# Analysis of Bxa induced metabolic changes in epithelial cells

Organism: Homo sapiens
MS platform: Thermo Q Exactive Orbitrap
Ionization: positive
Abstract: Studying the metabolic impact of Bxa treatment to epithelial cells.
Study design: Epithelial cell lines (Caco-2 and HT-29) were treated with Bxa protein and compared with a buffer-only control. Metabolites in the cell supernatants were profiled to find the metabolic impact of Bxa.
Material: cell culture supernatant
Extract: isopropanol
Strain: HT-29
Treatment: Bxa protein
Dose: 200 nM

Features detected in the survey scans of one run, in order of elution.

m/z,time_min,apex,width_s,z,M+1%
364.233,1.74,4.3e4,5,-,-
381.189,1.74,3.7e4,4,-,-
477.231,1.74,2.3e4,4,-,-
232.133,1.75,6.4e4,4,-,-
340.358,1.75,6.3e4,2,1,26
256.227,1.75,4.2e4,4,-,-
272.149,1.75,4.1e4,3,-,-
357.152,1.75,3.2e4,3,-,-
257.138,1.75,2.2e4,7,-,-
369.152,1.75,2.1e4,3,-,-
254.212,1.76,7.6e4,4,1,17
239.128,1.76,2.2e4,14,-,-
381.218,1.76,1.2e5,4,1,23
218.118,1.76,9.0e4,4,-,-
272.222,1.76,3.5e4,4,-,-
415.212,1.76,3.4e4,3,-,-
321.316,1.76,2.8e4,2,-,-
109.101,1.76,2.6e4,4,-,-
149.132,1.76,2.4e4,3,-,-
224.165,1.76,2.2e4,3,-,-
455.226,1.76,2.2e4,5,-,-
396.237,1.76,2.1e4,4,-,-
392.228,1.77,1.6e5,6,1,18
450.270,1.77,1.3e5,3,1,22
163.148,1.77,9.2e4,3,1,14
375.202,1.77,7.5e4,4,-,-
771.646,1.77,7.2e4,2,1,47
209.177,1.77,6.0e4,3,-,-
181.159,1.77,5.7e4,2,-,-
193.159,1.77,5.5e4,4,-,-
376.233,1.77,5.1e4,9,-,-
723.661,1.77,4.8e4,2,1,61
227.164,1.77,4.2e4,3,-,-
367.202,1.77,3.9e4,3,1,31
175.148,1.77,3.8e4,3,-,-
419.228,1.77,3.5e4,3,-,-
192.151,1.77,3.3e4,2,-,-
242.175,1.77,3.3e4,3,-,-
397.184,1.77,2.6e4,6,-,-
107.085,1.77,2.4e4,3,-,-
245.175,1.77,2.3e4,2,-,-
724.528,1.77,2.2e4,2,-,-
81.070,1.77,2.1e4,3,-,-
628.184,1.77,2.0e4,2,-,-
267.207,1.77,2.0e4,2,-,-
441.210,1.77,2.0e4,6,-,-
221.175,1.77,2.0e4,2,-,-
266.173,1.77,2.0e4,2,-,-
431.385,1.77,1.4e5,3,1,26
409.176,1.77,9.3e4,2,1,22
211.169,1.77,7.0e4,3,-,-
260.150,1.77,5.3e4,5,-,-
320.207,1.77,5.2e4,5,-,-
95.085,1.77,5.1e4,3,-,-
250.178,1.77,3.6e4,3,-,-
403.194,1.77,3.5e4,4,-,-
137.096,1.77,3.2e4,17,-,-
121.101,1.77,2.6e4,12,-,-
339.105,1.77,2.3e4,2,-,-
415.194,1.77,2.0e4,4,-,-
772.513,1.77,2.0e4,2,-,-
336.326,1.78,1.0e5,4,-,-
404.220,1.78,9.7e4,3,1,23
278.160,1.78,7.3e4,3,-,-
432.251,1.78,5.1e4,3,1,27
368.316,1.78,4.1e4,3,-,-
508.312,1.78,4.0e4,3,-,-
237.185,1.78,3.5e4,5,-,-
170.154,1.78,2.4e4,4,-,-
317.123,1.78,2.2e4,3,-,-
310.311,1.78,7.3e4,3,1,23
650.323,1.78,5.8e4,5,1,26
432.239,1.78,3.9e4,4,-,-
337.155,1.78,2.6e4,3,-,-
295.115,1.78,2.5e4,3,-,-
356.280,1.78,2.1e4,3,-,-
387.181,1.79,1.6e5,3,1,24
404.207,1.79,1.3e5,2,1,24
295.111,1.79,6.2e4,3,1,15
214.180,1.79,4.3e4,5,-,-
561.312,1.79,4.1e4,6,-,-
398.239,1.79,4.0e4,3,-,-
290.160,1.80,1.8e5,3,1,13
134.071,1.80,5.5e4,2,-,-
329.158,1.80,4.3e4,3,-,-
242.211,1.80,3.1e4,3,-,-
200.164,1.80,2.9e4,6,-,-
392.314,1.80,2.3e4,3,-,-
264.741,1.80,2.0e4,5,-,-
282.279,1.81,3.7e4,3,-,-
74.096,1.81,3.6e4,4,-,-
192.138,1.81,2.2e4,4,-,-
354.337,1.82,8.4e4,3,1,23
324.202,1.82,8.1e4,3,-,-
487.974,1.82,1.6e5,3,-,-
281.035,1.82,1.4e5,4,-,-
286.986,1.82,1.4e5,6,-,-
308.046,1.82,1.1e5,4,-,-
256.003,1.82,8.9e4,4,-,-
364.343,1.82,4.3e4,3,1,37
283.118,1.82,3.2e4,8,-,-
289.165,1.82,3.2e4,3,-,-
460.964,1.82,2.8e4,2,-,-
347.316,1.82,2.2e4,3,-,-
296.046,1.82,2.0e4,5,-,-
283.051,1.83,1.9e5,4,-,-
529.000,1.83,6.5e4,3,-,-
338.093,1.83,5.8e4,6,-,-
409.180,1.83,4.3e4,5,1,21
304.015,1.83,3.6e4,4,-,-
367.133,1.83,3.0e4,5,-,-
265.267,1.83,2.7e4,4,-,-
524.254,1.83,2.1e4,2,-,-
264.738,1.83,2.1e4,2,-,-
337.205,1.83,2.0e4,4,-,-
352.322,1.83,1.5e5,4,1,23
350.327,1.83,3.6e4,3,-,-
280.999,1.83,3.4e4,3,-,-
263.667,1.83,3.0e4,3,-,-
266.349,1.83,2.8e4,3,-,-
584.243,1.83,2.3e4,2,-,-
333.300,1.83,2.2e4,3,-,-
292.176,1.84,3.0e4,6,-,-
225.112,1.85,2.5e4,10,-,-
422.151,1.85,2.1e4,2,-,-
158.154,1.85,1.7e5,2,1,8
266.001,1.85,1.5e5,7,-,-
333.145,1.85,1.5e5,3,1,23
436.255,1.85,1.3e5,7,1,20
336.311,1.85,1.3e5,2,1,19
336.202,1.85,1.2e5,5,-,-
249.206,1.85,7.6e4,2,1,15
335.106,1.85,2.0e4,4,-,-
176.071,1.85,2.0e4,6,-,-
295.014,1.86,1.1e5,3,-,-
230.154,1.86,9.1e4,2,1,14
319.285,1.86,8.6e4,2,1,18
348.202,1.86,6.8e4,3,1,16
643.226,1.86,4.8e4,3,1,35
448.233,1.86,2.8e4,3,1,31
433.041,1.86,2.0e4,3,-,-
359.218,1.86,1.2e5,3,1,19
228.123,1.86,4.2e4,3,-,-
393.203,1.86,2.4e4,5,-,-
255.123,1.87,4.2e4,3,-,-
734.614,1.87,3.7e4,2,1,60
88.766,1.87,2.0e4,5,-,-
169.086,1.87,7.2e4,10,-,-
400.306,1.87,4.5e4,2,-,-
454.989,1.87,2.6e4,4,-,-
88.765,1.87,2.3e4,4,-,-
338.218,1.87,2.3e4,3,-,-
254.248,1.87,2.3e4,2,-,-
496.995,1.87,2.1e4,6,-,-
336.326,1.88,1.9e5,2,1,21
582.248,1.88,3.3e4,2,-,-
291.253,1.88,2.4e4,2,-,-
308.280,1.88,2.2e4,2,-,-
480.281,1.88,1.3e5,3,1,24
304.176,1.88,7.8e4,3,-,-
583.255,1.88,7.5e4,2,1,38
233.175,1.88,3.6e4,2,-,-
406.244,1.88,3.2e4,2,-,-
295.154,1.88,2.9e4,3,-,-
422.385,1.88,2.9e4,2,-,-
382.244,1.88,2.5e4,3,-,-
283.154,1.88,2.1e4,16,-,-
283.190,1.88,2.1e4,3,-,-
550.163,1.89,1.6e5,2,1,31
123.080,1.89,1.2e5,16,-,-
408.369,1.89,9.0e4,2,1,20
495.992,1.89,7.6e4,6,-,-
394.353,1.89,7.4e4,2,1,24
101.060,1.89,5.3e4,2,-,-
345.202,1.89,5.0e4,2,-,-
208.097,1.89,4.9e4,2,-,-
401.229,1.89,4.8e4,2,-,-
141.091,1.89,4.0e4,16,-,-
315.134,1.89,3.8e4,2,-,-
287.149,1.89,3.7e4,3,-,-
370.332,1.89,3.3e4,3,-,-
200.201,1.89,3.3e4,2,-,-
155.107,1.89,3.2e4,6,-,-
267.159,1.89,3.2e4,3,-,-
235.190,1.89,2.8e4,2,-,-
153.091,1.89,2.7e4,17,-,-
296.259,1.89,2.7e4,2,-,-
139.075,1.89,2.6e4,18,-,-
197.117,1.89,2.3e4,4,-,-
377.327,1.89,2.3e4,2,-,-
303.180,1.89,2.3e4,2,-,-
165.091,1.89,2.2e4,15,-,-
213.112,1.89,2.1e4,13,-,-
350.218,1.89,2.0e4,2,-,-
380.338,1.90,1.4e5,2,1,20
309.127,1.90,1.1e5,2,1,18
321.160,1.90,6.7e4,2,-,-
524.307,1.90,6.4e4,3,1,25
253.144,1.90,5.8e4,2,-,-
289.165,1.90,5.4e4,2,-,-
